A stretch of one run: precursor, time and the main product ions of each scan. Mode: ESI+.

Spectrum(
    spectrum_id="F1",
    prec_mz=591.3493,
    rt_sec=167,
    MZ=np.array([233.1135,278.1749,279.1781]),
    rel_int=np.array([12,100,20])
)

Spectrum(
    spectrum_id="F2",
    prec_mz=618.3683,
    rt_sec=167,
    MZ=np.array([233.1134,278.1751,279.1792,289.9265,331.9415,351.9494,393.9611,413.9691,415.9666,455.9824,475.9883,477.9843,540.0035,558.0154]),
    rel_int=np.array([9,100,22,5,7,5,15,10,7,14,16,25,70,19])
)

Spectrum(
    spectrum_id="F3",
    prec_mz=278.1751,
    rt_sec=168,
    MZ=np.array([91.0179,105.0355,117.0378,155.0581,178.0536,179.0606,191.0626,192.0686,203.0639,204.0717,205.0795,218.0886,233.1136,278.1744]),
    rel_int=np.array([50,50,66,40,30,34,100,29,39,39,50,70,57,23])
)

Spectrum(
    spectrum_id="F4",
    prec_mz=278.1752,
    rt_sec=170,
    MZ=np.array([91.0186,105.0355,117.0374,155.0583,178.0540,179.0615,191.0625,192.0681,203.0625,204.0714,205.0798,218.0881,233.1140,278.1752]),
    rel_int=np.array([47,62,63,44,32,49,100,35,36,30,54,76,64,32])
)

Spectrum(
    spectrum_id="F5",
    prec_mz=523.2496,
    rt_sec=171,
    MZ=np.array([105.0352,137.0294,147.0910,149.0696,172.0986,184.0493,201.0163,231.1550,249.1733,277.1633,278.1674,351.1993,521.2267,523.2479]),
    rel_int=np.array([6,6,5,6,5,6,5,9,9,23,8,6,12,100])
)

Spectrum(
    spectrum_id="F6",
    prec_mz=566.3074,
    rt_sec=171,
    MZ=np.array([86.0598,104.0727,124.9670,137.0289,184.0500,185.0527,534.2869,566.3058]),
    rel_int=np.array([4,16,5,3,100,7,4,18])
)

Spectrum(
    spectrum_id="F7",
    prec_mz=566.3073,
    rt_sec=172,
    MZ=np.array([86.0591,104.0719,124.9684,184.0497,185.0533,258.0888,534.2855,548.2941,566.3065]),
    rel_int=np.array([7,27,5,100,4,3,5,3,22])
)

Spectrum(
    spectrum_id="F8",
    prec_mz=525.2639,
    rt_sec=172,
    MZ=np.array([104.0723,124.9685,127.0017,184.0498,185.0193,249.1726,331.0915,361.1958,401.1648,441.1635,522.2324,523.1880,523.2498,525.2628]),
    rel_int=np.array([4,2,2,5,3,2,2,4,2,2,3,2,39,100])
)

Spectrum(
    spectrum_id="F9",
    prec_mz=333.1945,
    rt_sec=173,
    MZ=np.array([81.0313,91.0169,107.0524,109.0679,110.0706,117.0375,127.0799,131.0550,133.0692,135.0501,145.0719,149.0335,151.0447,163.0507]),
    rel_int=np.array([6,7,12,100,5,7,9,7,5,32,5,8,5,14])
)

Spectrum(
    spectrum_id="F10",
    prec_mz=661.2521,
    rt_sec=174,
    MZ=np.array([323.2133,559.2164,560.2197,561.2200,587.2120,588.2183,619.2407,620.2421,621.2418,622.2452,661.2534]),
    rel_int=np.array([3,30,12,9,9,7,100,48,23,5,30])
)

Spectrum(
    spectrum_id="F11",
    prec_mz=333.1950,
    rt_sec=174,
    MZ=np.array([79.0147,91.0197,105.0368,107.0511,109.0676,110.0692,115.0207,117.0369,133.0698,135.0507,137.0629,147.0900,163.0503,213.1029]),
    rel_int=np.array([7,6,7,10,100,6,5,10,8,32,8,6,20,5])
)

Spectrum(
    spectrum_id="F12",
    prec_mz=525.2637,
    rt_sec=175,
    MZ=np.array([126.9994,177.0974,181.0571,184.0524,185.0122,259.0601,293.1166,331.0838,363.2007,413.1653,523.2520,525.2620]),
    rel_int=np.array([3,2,2,6,3,3,2,4,3,3,24,100])
)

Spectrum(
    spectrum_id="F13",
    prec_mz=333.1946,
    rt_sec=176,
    MZ=np.array([91.0178,105.0353,107.0518,109.0677,110.0706,115.0221,117.0375,127.0820,133.0712,135.0507,136.0556,137.0665,163.0491]),
    rel_int=np.array([4,3,15,100,9,3,7,4,4,51,4,3,16])
)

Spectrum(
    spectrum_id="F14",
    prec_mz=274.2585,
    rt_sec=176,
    MZ=np.array([88.0393,96.9923,102.0574,105.0362,106.0531,117.0368,121.0704,212.2178,218.0921,230.1778,230.2282,256.2458,257.2516,274.2585]),
    rel_int=np.array([5,2,6,2,11,2,2,4,2,2,2,16,2,100])
)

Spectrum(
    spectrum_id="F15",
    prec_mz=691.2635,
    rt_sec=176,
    MZ=np.array([356.1820,513.1760,514.1757,521.4524,528.1918,600.2081,601.2323,659.2366,660.2350,661.2466,662.2552,673.2538,689.3392,691.2603]),
    rel_int=np.array([7,12,6,12,6,8,7,9,19,18,9,9,7,100])
)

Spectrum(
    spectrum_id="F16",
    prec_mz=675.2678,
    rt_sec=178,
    MZ=np.array([497.1788,498.1818,557.2007,558.1994,616.2190,643.2402,644.2478,645.2505,646.2505,647.2512,657.2578,658.2603,659.2592,675.2680]),
    rel_int=np.array([5,3,3,2,2,18,31,19,7,2,18,9,5,100])
)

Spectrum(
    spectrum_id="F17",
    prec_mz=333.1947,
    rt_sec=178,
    MZ=np.array([67.0120,95.0137,107.0533,109.0672,110.0711,117.0391,119.0542,121.0328,125.0294,133.0704,135.0507,136.0565,145.0708,163.0494]),
    rel_int=np.array([9,9,31,100,13,10,9,10,9,10,67,12,14,24])
)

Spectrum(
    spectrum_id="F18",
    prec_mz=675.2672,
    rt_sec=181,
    MZ=np.array([150.0667,215.1244,267.1451,312.1929,349.1872,510.2707,644.2515,646.2461,657.2650,658.2633,659.2480,672.3312,673.3346,675.2699]),
    rel_int=np.array([6,5,7,5,6,13,14,8,10,8,6,100,36,41])
)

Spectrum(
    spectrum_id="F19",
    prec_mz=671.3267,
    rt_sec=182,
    MZ=np.array([109.0674,119.0546,133.0694,151.0828,184.0491,234.1764,289.1364,293.0753,341.1425,357.1955,509.2673,510.2698,669.3112,671.3268]),
    rel_int=np.array([2,1,1,2,2,1,1,1,1,1,14,5,1,100])
)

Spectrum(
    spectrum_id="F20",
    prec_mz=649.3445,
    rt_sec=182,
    MZ=np.array([123.0855,133.0719,135.0868,149.1037,159.0900,173.1068,205.1737,215.1578,233.1708,234.1746,251.1843,307.2132,325.2262,335.1727]),
    rel_int=np.array([13,13,42,21,18,17,21,79,100,26,17,27,17,21])
)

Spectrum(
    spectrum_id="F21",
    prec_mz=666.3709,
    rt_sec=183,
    MZ=np.array([135.0875,145.0209,149.1035,163.0338,205.1740,215.1575,216.1623,233.1708,234.1757,307.2142,325.2232,326.2259,335.1741,509.2703]),
    rel_int=np.array([47,31,40,24,20,85,20,100,28,24,22,17,18,28])
)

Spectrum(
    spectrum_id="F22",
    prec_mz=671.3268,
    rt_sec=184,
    MZ=np.array([184.0508,190.1049,215.1569,234.1739,253.1199,347.0833,355.1810,385.1769,427.2574,509.2675,510.2687,511.2688,637.2552,671.3276]),
    rel_int=np.array([3,1,1,1,1,2,1,1,1,17,5,1,1,100])
)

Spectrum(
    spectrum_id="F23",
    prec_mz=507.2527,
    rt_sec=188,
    MZ=np.array([104.0719,133.0694,141.0233,173.1083,184.0499,327.2401,504.3067,507.2529]),
    rel_int=np.array([3,5,3,3,55,4,3,100])
)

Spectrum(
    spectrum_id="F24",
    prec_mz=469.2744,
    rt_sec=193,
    MZ=np.array([84.9906,86.0589,91.0030,96.9916,104.0731,124.9694,131.0567,184.0496,185.0532,215.1564,285.2233,307.2154]),
    rel_int=np.array([5,8,4,4,20,8,3,100,7,4,6,8])
)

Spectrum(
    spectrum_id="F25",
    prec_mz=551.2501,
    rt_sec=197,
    MZ=np.array([121.0694,131.0548,135.0872,145.0725,147.0881,149.1051,159.0904,173.1071,205.1747,215.1590,216.1631,233.1706,234.1753,325.2262]),
    rel_int=np.array([11,9,29,8,12,31,15,14,18,75,13,100,20,16])
)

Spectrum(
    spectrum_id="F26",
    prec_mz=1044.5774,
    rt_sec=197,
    MZ=np.array([104.0727,184.0498,494.3210,495.3240,496.3244]),
    rel_int=np.array([4,15,100,26,4])
)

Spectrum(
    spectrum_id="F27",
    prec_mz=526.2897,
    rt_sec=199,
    MZ=np.array([91.0181,93.0342,105.0352,117.0372,119.0534,131.0550,133.0714,143.0574,145.0735,159.0896,354.2679,355.2729,385.2644,386.2679]),
    rel_int=np.array([12,9,10,11,15,22,12,10,11,10,26,9,100,27])
)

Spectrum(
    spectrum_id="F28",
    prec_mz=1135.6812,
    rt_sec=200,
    MZ=np.array([104.0731,105.0726,184.0496,283.1053,447.2567,520.3382,521.3494,526.7753,568.3355,569.3436,570.3447,571.3597,591.3176,592.3474]),
    rel_int=np.array([34,5,83,6,8,23,9,6,100,38,11,9,5,6])
)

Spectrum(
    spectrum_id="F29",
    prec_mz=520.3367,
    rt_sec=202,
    MZ=np.array([86.0590,104.0726,124.9674,184.0496,185.0539,502.3249,520.3380]),
    rel_int=np.array([4,20,7,100,10,4,7])
)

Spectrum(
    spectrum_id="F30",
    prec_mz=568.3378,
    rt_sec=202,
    MZ=np.array([86.0593,104.0726,124.9687,184.0495,185.0523]),
    rel_int=np.array([5,20,6,100,4])
)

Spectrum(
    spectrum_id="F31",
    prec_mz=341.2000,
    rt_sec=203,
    MZ=np.array([116.0292,119.0536,121.0695,129.0399,131.0546,143.0573,156.0668,157.0738,159.0540,160.0568,169.0749,171.0894,197.1112,281.1719]),
    rel_int=np.array([6,8,7,6,41,9,8,7,100,18,6,7,6,6])
)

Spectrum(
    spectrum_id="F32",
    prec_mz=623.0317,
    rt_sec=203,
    MZ=np.array([331.9404,351.9473,353.9460,393.9628,413.9673,415.9649,455.9822,457.9763,475.9878,477.9846,540.0022,541.0059,558.0138,623.0323]),
    rel_int=np.array([14,11,7,25,11,12,18,7,22,35,97,11,26,100])
)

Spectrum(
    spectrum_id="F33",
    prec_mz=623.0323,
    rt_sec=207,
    MZ=np.array([289.9290,331.9423,351.9495,353.9418,393.9631,413.9692,415.9653,455.9817,475.9874,477.9833,540.0028,541.0020,558.0137,623.0320]),
    rel_int=np.array([7,10,7,7,15,10,9,19,21,36,90,11,27,100])
)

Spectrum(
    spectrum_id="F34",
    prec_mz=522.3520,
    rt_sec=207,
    MZ=np.array([86.0588,104.0727,124.9683,184.0495,185.0533,339.2776,504.3395,522.3536]),
    rel_int=np.array([6,21,7,100,6,3,4,10])
)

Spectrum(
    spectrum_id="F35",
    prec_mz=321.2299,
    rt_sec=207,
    MZ=np.array([107.0519,109.0308,109.0670,121.0694,122.0407,123.0479,133.0703,135.0514,137.0666,149.0687,151.0842,152.0870,303.2183,321.2303]),
    rel_int=np.array([3,10,5,3,5,6,5,16,4,6,100,9,7,35])
)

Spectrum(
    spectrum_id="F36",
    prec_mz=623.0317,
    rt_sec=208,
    MZ=np.array([289.9275,331.9424,351.9490,393.9610,413.9709,415.9654,455.9804,457.9815,475.9889,477.9850,540.0027,541.0062,558.0123,623.0314]),
    rel_int=np.array([8,14,8,21,14,15,17,6,18,34,98,14,38,100])
)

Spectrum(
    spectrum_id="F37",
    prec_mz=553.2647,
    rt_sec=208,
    MZ=np.array([95.0502,135.0879,137.1035,161.1083,217.1749,230.9733,235.1881,236.1868,248.9843,281.0027,309.2304,325.2209,326.2256,341.0384]),
    rel_int=np.array([23,24,23,18,87,18,65,17,14,17,26,100,15,18])
)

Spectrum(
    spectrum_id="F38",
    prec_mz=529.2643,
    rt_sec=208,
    MZ=np.array([85.0636,95.0506,109.0679,111.0824,123.0846,137.1018,190.9786,193.1729,211.1853,212.1888,229.1960,247.2101,285.2278,286.2291]),
    rel_int=np.array([5,13,15,8,9,5,9,6,69,14,11,7,100,26])
)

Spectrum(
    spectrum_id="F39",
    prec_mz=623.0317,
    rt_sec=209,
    MZ=np.array([289.9283,331.9415,351.9500,393.9631,413.9692,415.9667,455.9813,457.9802,475.9879,477.9843,540.0036,541.0074,558.0165,623.0312]),
    rel_int=np.array([7,12,7,23,16,14,21,7,22,38,100,13,32,100])
)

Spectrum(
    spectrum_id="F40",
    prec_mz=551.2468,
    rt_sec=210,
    MZ=np.array([95.0497,137.1032,154.9835,184.0512,230.9741,235.1855,248.9876,325.2239,326.2242,341.0351,454.2781,548.3710,549.3616,551.2468]),
    rel_int=np.array([7,6,17,20,9,7,8,100,15,20,6,6,6,7])
)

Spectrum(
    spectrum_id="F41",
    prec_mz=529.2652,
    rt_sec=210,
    MZ=np.array([71.0450,85.0650,95.0494,109.0676,111.0830,137.1024,190.9794,193.1706,211.1848,212.1895,229.1965,285.2276,286.2318,303.2383]),
    rel_int=np.array([5,4,12,11,5,4,7,5,72,13,10,100,23,4])
)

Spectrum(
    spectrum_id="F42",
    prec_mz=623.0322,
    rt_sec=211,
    MZ=np.array([289.9288,331.9411,351.9485,393.9611,413.9695,415.9651,455.9807,457.9778,475.9889,477.9845,540.0035,541.0075,558.0137,623.0316]),
    rel_int=np.array([6,11,8,18,14,12,16,6,21,38,94,14,33,100])
)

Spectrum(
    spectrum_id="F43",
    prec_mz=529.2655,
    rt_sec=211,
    MZ=np.array([85.0646,95.0499,109.0676,111.0836,123.0839,137.1035,190.9777,193.1723,211.1845,212.1892,229.1960,285.2281,286.2316,303.2400]),
    rel_int=np.array([6,8,9,5,5,4,6,5,67,11,10,100,21,5])
)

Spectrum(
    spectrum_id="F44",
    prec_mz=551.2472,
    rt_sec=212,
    MZ=np.array([104.0721,154.9813,184.0503,230.9748,248.9850,305.2036,323.0288,325.2225,326.2236,341.0405,342.0421,367.2398,453.2766,551.2448]),
    rel_int=np.array([4,5,11,9,14,3,4,100,16,6,4,7,4,11])
)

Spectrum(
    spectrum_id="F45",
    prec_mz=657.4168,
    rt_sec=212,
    MZ=np.array([109.0682,119.0539,121.0701,145.0725,147.0540,149.0685,169.0756,195.0941,197.1122,209.1117,215.1229,281.1740,293.1763,427.2590]),
    rel_int=np.array([100,21,23,22,20,85,20,21,22,19,45,19,28,21])
)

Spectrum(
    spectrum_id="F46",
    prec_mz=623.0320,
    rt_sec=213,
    MZ=np.array([309.9393,331.9427,351.9490,393.9613,413.9695,415.9644,455.9809,457.9776,475.9876,477.9840,540.0035,541.0079,558.0142,623.0317]),
    rel_int=np.array([5,11,10,21,14,12,20,7,23,38,100,14,37,91])
)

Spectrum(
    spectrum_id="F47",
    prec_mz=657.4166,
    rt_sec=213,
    MZ=np.array([109.0685,119.0528,121.0685,145.0721,147.0518,149.0679,161.0698,169.0760,197.1099,209.1109,215.1221,255.1545,293.1754,597.3864]),
    rel_int=np.array([59,25,18,19,27,100,17,17,21,18,43,18,21,17])
)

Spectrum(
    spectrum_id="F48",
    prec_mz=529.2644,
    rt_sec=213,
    MZ=np.array([85.0636,95.0493,97.0659,109.0670,111.0835,123.0841,190.9790,193.1728,211.1853,212.1879,229.1975,285.2275,286.2310,303.2399]),
    rel_int=np.array([6,8,4,9,4,4,5,4,69,11,12,100,24,8])
)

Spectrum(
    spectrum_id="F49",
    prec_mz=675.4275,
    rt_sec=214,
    MZ=np.array([109.0674,149.0683,184.0494,404.1885,432.1836,492.2089,549.2111,554.2483,581.2391,582.2411,613.2646,641.2610,642.2648,673.2878]),
    rel_int=np.array([15,15,40,31,15,24,27,15,42,16,36,100,41,14])
)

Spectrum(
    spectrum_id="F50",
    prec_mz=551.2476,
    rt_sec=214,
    MZ=np.array([145.0737,148.9923,154.9839,184.0486,212.9651,230.9769,239.2168,248.9881,313.2659,325.2229,326.2267,341.0435,367.2351,551.2457]),
    rel_int=np.array([4,5,6,7,5,10,4,7,7,100,17,9,4,11])
)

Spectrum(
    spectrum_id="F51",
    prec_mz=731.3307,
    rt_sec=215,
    MZ=np.array([184.0498,516.2097,548.2373,576.2330,580.2668,581.2734,603.2156,607.2597,635.2519,636.2520,667.2768,668.2819,699.3058,731.3289]),
    rel_int=np.array([100,8,8,8,38,13,10,8,44,26,29,10,10,11])
)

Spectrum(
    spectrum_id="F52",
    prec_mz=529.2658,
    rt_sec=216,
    MZ=np.array([81.0303,95.0490,109.0667,111.0837,123.0856,137.1017,190.9777,211.1836,212.1895,229.1948,247.2078,285.2269,286.2313,303.2416]),
    rel_int=np.array([7,16,8,7,5,6,6,68,10,9,6,100,23,6])
)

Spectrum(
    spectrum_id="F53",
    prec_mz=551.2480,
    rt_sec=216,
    MZ=np.array([131.0502,137.0289,146.9434,230.9725,248.9873,267.1383,309.1203,325.2246,326.2264,341.0438,343.2398,548.3832,549.3759,551.2465]),
    rel_int=np.array([6,7,7,7,16,6,11,100,12,13,10,13,8,16])
)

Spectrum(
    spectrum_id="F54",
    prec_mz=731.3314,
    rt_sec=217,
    MZ=np.array([184.0497,516.2106,547.2294,575.2310,579.2630,580.2670,581.2722,607.2527,635.2499,636.2554,637.2579,667.2797,668.2830,699.3026]),
    rel_int=np.array([100,12,10,15,12,28,13,10,76,38,11,27,11,13])
)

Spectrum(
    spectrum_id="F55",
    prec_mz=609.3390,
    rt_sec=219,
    MZ=np.array([477.1848,479.1937,503.1694,504.1737,506.1904,532.1700,534.1823,549.1774,549.2391,550.1791,551.1848,552.1949,607.3265,609.3383]),
    rel_int=np.array([2,1,2,2,2,4,1,11,3,5,5,1,8,100])
)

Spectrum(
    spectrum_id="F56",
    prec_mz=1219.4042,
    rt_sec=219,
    MZ=np.array([532.1757,533.1732,534.1845,549.1768,550.1786,551.1816,552.1837,567.1880,591.1855,592.1868,609.1975,610.2036,611.2036,627.2083]),
    rel_int=np.array([19,17,15,100,55,40,17,15,30,13,43,25,25,20])
)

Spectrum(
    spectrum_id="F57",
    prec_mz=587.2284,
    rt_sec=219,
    MZ=np.array([177.1014,207.0796,263.1464,456.2302,481.1888,482.1993,483.2120,484.2215,511.2094,512.2134,527.2130,543.2351,545.2449,587.2270]),
    rel_int=np.array([20,6,5,5,5,7,19,8,11,6,11,7,5,100])
)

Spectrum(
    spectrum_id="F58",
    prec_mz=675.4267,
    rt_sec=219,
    MZ=np.array([109.0667,119.0530,121.0340,133.0709,137.0664,145.0753,149.0683,157.0739,173.1094,184.0493,201.1047,209.1124,211.1294,213.1033]),
    rel_int=np.array([31,6,7,10,9,7,11,12,7,100,13,9,7,7])
)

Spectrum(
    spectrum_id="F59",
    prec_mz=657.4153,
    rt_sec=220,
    MZ=np.array([109.0682,145.0731,149.0686,161.0686,209.1113,215.1227,343.2277,521.1307,587.2250,595.1716,597.1635,601.2235,637.2684,655.3098]),
    rel_int=np.array([25,11,26,9,11,10,9,12,15,14,9,8,15,100])
)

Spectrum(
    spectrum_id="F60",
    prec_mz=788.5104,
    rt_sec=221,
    MZ=np.array([93.0320,184.0499,185.0529,194.9805,265.1820,313.2592,597.4849,598.4930,619.4583,788.5114]),
    rel_int=np.array([3,100,5,15,3,6,11,5,5,4])
)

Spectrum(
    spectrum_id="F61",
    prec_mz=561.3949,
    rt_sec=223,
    MZ=np.array([161.0717,181.0576,197.0550,559.2276,559.3630,561.3977]),
    rel_int=np.array([4,6,5,5,5,100])
)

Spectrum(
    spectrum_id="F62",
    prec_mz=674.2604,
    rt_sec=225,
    MZ=np.array([184.0499,513.1738,514.1780,595.2565,600.2220,615.2462,616.2479,617.2470,618.2477,628.2578,629.2615,630.2622,671.2744,672.2726]),
    rel_int=np.array([22,10,6,6,9,100,53,29,11,5,14,10,9,7])
)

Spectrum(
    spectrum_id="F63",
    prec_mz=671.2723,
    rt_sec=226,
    MZ=np.array([163.0837,513.2462,569.2458,585.2673,595.2568,596.2556,615.2490,627.2447,628.2510,629.2601,630.2652,631.2676,669.2582,671.2773]),
    rel_int=np.array([6,7,7,8,17,7,28,16,32,100,26,8,8,40])
)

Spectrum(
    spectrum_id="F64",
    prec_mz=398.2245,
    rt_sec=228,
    MZ=np.array([148.9955,149.9994,224.0499,239.0754,240.0832,241.0868,250.0686,252.0477,266.0640,267.0711,268.0808,296.1144,369.1824,398.2240]),
    rel_int=np.array([100,9,8,9,52,10,8,15,22,19,30,9,8,43])
)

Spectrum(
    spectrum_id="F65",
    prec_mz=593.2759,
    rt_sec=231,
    MZ=np.array([431.2151,447.2104,461.2242,491.2383,492.2437,519.2358,520.2386,521.2451,532.2664,533.2548,575.2631,591.2067,591.2610,593.2745]),
    rel_int=np.array([3,2,4,13,8,44,22,5,6,4,4,3,4,100])
)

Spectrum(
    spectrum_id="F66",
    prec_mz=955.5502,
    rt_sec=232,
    MZ=np.array([555.1877,556.1873,572.1887,573.1942,574.1961,627.2086,628.2110,629.2116,645.2217,646.2235,647.2219,677.2495,678.2511,955.5476]),
    rel_int=np.array([35,18,42,38,12,61,29,16,100,53,24,35,21,10])
)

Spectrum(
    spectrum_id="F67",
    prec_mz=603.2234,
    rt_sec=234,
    MZ=np.array([498.2021,499.2058,500.2166,503.2397,527.2118,528.2131,531.2375,547.2332,549.2427,550.2597,559.2328,577.2459,591.2626,603.2235]),
    rel_int=np.array([76,70,49,77,46,40,92,51,31,53,100,36,74,77])
)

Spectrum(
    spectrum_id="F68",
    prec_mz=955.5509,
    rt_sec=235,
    MZ=np.array([555.1824,556.1868,572.1885,573.1937,574.2002,627.2087,628.2090,629.2097,645.2206,646.2200,647.2194,677.2468,678.2501,679.2523]),
    rel_int=np.array([34,19,44,35,14,68,42,23,100,54,32,48,28,14])
)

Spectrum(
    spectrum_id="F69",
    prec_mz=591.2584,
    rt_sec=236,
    MZ=np.array([447.2106,459.2129,460.2201,461.2261,462.2317,492.2468,505.2192,506.2231,533.2513,534.2548,535.2584,564.2349,565.2778,591.2587]),
    rel_int=np.array([6,4,13,12,4,5,12,4,100,31,4,6,6,9])
)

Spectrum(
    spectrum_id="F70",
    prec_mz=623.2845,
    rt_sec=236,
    MZ=np.array([489.1881,519.2344,531.2314,535.2304,536.2394,547.2314,549.2099,565.2439,573.2124,581.2402,591.2212,593.2361,607.2536,608.2585]),
    rel_int=np.array([56,49,79,52,43,47,49,41,54,50,100,75,51,49])
)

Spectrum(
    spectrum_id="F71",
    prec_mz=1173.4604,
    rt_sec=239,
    MZ=np.array([587.2277,588.2307,589.2407,590.2444]),
    rel_int=np.array([100,39,27,9])
)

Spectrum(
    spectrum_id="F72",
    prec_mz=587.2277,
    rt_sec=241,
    MZ=np.array([455.2180,460.2201,461.2287,483.2124,484.2181,511.2102,512.2101,513.2208,527.2056,528.2053,533.2520,543.2346,544.2417,587.2266]),
    rel_int=np.array([7,5,5,16,9,17,8,5,13,5,42,13,7,100])
)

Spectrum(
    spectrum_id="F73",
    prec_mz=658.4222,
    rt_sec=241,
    MZ=np.array([109.0677,133.0714,145.0732,147.0521,149.0680,157.0741,159.0538,159.0897,161.0695,171.0922,195.0947,197.1092,209.1119,213.1083]),
    rel_int=np.array([100,28,36,39,52,39,38,35,31,30,28,31,30,30])
)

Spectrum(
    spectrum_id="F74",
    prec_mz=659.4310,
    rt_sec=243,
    MZ=np.array([109.0678,510.2593,511.2652,537.2460,538.2536,553.2771,581.2753,582.2780,597.2698,598.2754,613.3014,614.3055,625.2670,626.2701]),
    rel_int=np.array([26,31,32,75,55,34,56,31,87,56,100,48,79,32])
)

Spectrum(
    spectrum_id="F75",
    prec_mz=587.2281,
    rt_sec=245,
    MZ=np.array([455.2167,481.1941,482.2071,483.2128,484.2169,511.2098,512.2112,525.2462,527.2025,528.2090,543.2378,544.2378,585.2697,587.2280]),
    rel_int=np.array([10,5,7,17,13,20,8,7,17,6,14,7,9,100])
)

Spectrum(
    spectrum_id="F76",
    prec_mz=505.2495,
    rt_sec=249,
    MZ=np.array([109.0689,176.9682,194.9807,269.0240,311.2448,312.2484,413.1960,414.2007,431.2115,432.2186,487.2348,503.3601,503.3967,505.2479]),
    rel_int=np.array([5,47,100,16,88,20,31,5,16,5,8,6,7,79])
)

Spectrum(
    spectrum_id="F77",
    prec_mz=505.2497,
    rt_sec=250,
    MZ=np.array([97.0276,121.0700,149.1031,176.9678,194.9806,269.0227,311.2450,312.2460,351.2396,413.1992,414.1976,431.2140,487.2402,505.2505]),
    rel_int=np.array([6,7,7,50,100,12,96,23,7,8,9,13,9,73])
)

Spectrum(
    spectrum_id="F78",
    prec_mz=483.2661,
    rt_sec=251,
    MZ=np.array([98.9487,135.0859,154.9842,172.9971,237.2032,311.2460,312.2486]),
    rel_int=np.array([6,6,12,5,3,100,18])
)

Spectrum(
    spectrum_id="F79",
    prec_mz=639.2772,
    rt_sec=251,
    MZ=np.array([479.2408,507.2736,551.2574,552.2660,562.2517,565.2419,566.2866,567.2923,579.2947,580.3004,581.2802,607.2537,621.2764,637.2637]),
    rel_int=np.array([37,16,32,32,12,36,100,30,68,43,15,15,19,15])
)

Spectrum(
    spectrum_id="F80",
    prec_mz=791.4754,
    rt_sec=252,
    MZ=np.array([131.0551,133.0731,146.9529,184.0495,185.0531,305.1991,467.2538,489.2423,490.2444,491.2533,543.2904,544.2919,613.4222,791.4756]),
    rel_int=np.array([1,1,2,12,1,2,1,24,8,1,9,3,3,100])
)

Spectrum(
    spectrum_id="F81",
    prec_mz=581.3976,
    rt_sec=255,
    MZ=np.array([145.0723,151.0479,157.0744,165.0652,169.0752,171.0915,173.1070,183.0931,203.1214,209.1114,221.1318,261.1460,489.3326,581.3973]),
    rel_int=np.array([62,61,54,94,52,61,50,59,61,60,78,51,83,100])
)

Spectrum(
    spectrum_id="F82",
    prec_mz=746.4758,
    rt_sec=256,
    MZ=np.array([86.0588,124.9683,133.0685,146.9534,184.0499,541.4210,542.4260,563.4066,564.4073,687.4025,688.4032,743.4721,744.4680,746.4823]),
    rel_int=np.array([11,5,5,55,100,21,8,46,18,19,9,30,21,15])
)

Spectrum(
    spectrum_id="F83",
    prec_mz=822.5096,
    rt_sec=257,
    MZ=np.array([86.0593,146.9531,184.0503,333.2280,461.1967,617.4569,618.4650,639.4414,640.4418,641.4504,763.4324,764.4360,765.4488,822.5114]),
    rel_int=np.array([14,53,21,7,5,15,6,100,49,8,38,15,5,34])
)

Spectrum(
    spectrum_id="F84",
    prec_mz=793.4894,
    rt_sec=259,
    MZ=np.array([123.0492,133.0540,135.0870,184.0479,194.9803,253.0809,489.2416,491.2569,492.2600,543.2952,544.2977,613.4283,791.4826,793.4904]),
    rel_int=np.array([2,3,2,14,10,2,3,16,3,6,3,2,3,100])
)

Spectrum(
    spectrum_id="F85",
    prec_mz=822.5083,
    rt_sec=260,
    MZ=np.array([86.0581,146.9526,161.1050,184.0488,333.2346,409.2043,617.4514,618.4587,639.4393,640.4406,641.4407,763.4310,764.4419,822.5110]),
    rel_int=np.array([8,78,7,35,14,6,7,11,100,61,12,36,19,35])
)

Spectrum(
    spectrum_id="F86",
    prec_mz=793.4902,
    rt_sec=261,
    MZ=np.array([91.0037,93.0318,135.0876,184.0490,194.9798,243.0688,307.2146,469.2720,491.2565,492.2608,493.2643,543.2904,544.2957,793.4911]),
    rel_int=np.array([1,1,1,4,1,1,1,2,22,6,1,11,3,100])
)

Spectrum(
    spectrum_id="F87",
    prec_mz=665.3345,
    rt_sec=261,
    MZ=np.array([461.2396,492.2469,495.2617,496.2667,533.2606,551.3173,593.2787,594.2770,595.2762,605.3083,606.3169,607.3925,663.3735,665.3367]),
    rel_int=np.array([9,6,20,5,15,8,31,14,6,39,25,6,6,100])
)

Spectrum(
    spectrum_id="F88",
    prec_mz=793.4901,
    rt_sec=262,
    MZ=np.array([135.0883,146.9552,184.0489,194.9811,307.2126,469.2779,489.2498,491.2563,492.2588,493.2641,543.2892,544.2928,545.2994,793.4904]),
    rel_int=np.array([1,1,4,4,3,1,2,24,7,2,12,4,1,100])
)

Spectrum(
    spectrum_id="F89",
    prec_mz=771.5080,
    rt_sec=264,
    MZ=np.array([85.0622,146.9545,184.0504,223.0750,309.2289,311.2435,313.2578,589.4227,590.4266,597.4871,598.4925,713.4209,714.4265,769.4970]),
    rel_int=np.array([4,13,100,5,4,4,5,26,8,5,3,13,4,4])
)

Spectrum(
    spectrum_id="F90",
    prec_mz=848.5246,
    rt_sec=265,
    MZ=np.array([86.0566,145.0721,146.9542,164.9642,359.2475,487.2206,644.4760,665.4573,666.4586,667.4637,789.4510,790.4536,793.4827,848.5255]),
    rel_int=np.array([7,5,47,8,7,5,5,100,49,15,42,22,5,41])
)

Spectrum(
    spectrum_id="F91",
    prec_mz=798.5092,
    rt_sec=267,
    MZ=np.array([86.0579,146.9528,184.0497,309.2320,437.2019,593.4531,615.4376,616.4415,617.4385,739.4338,740.4333,795.5067,796.5103,798.5103]),
    rel_int=np.array([7,73,85,12,7,28,100,46,6,49,33,22,15,52])
)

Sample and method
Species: Pseudo-nitzschia multistriata
MS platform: impact HD
Preparation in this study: Cells dried and extracted with methanol; supernatants extracted by C18 solid phase extraction and eluted with methanol. UPLC Kinetex C18 column, Bruker Maxis Impact Q-TOF, ESI positive mode.
This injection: material: cells (endometabolome)
Dataset: Pseudo-nitzschia multistriata
Keywords: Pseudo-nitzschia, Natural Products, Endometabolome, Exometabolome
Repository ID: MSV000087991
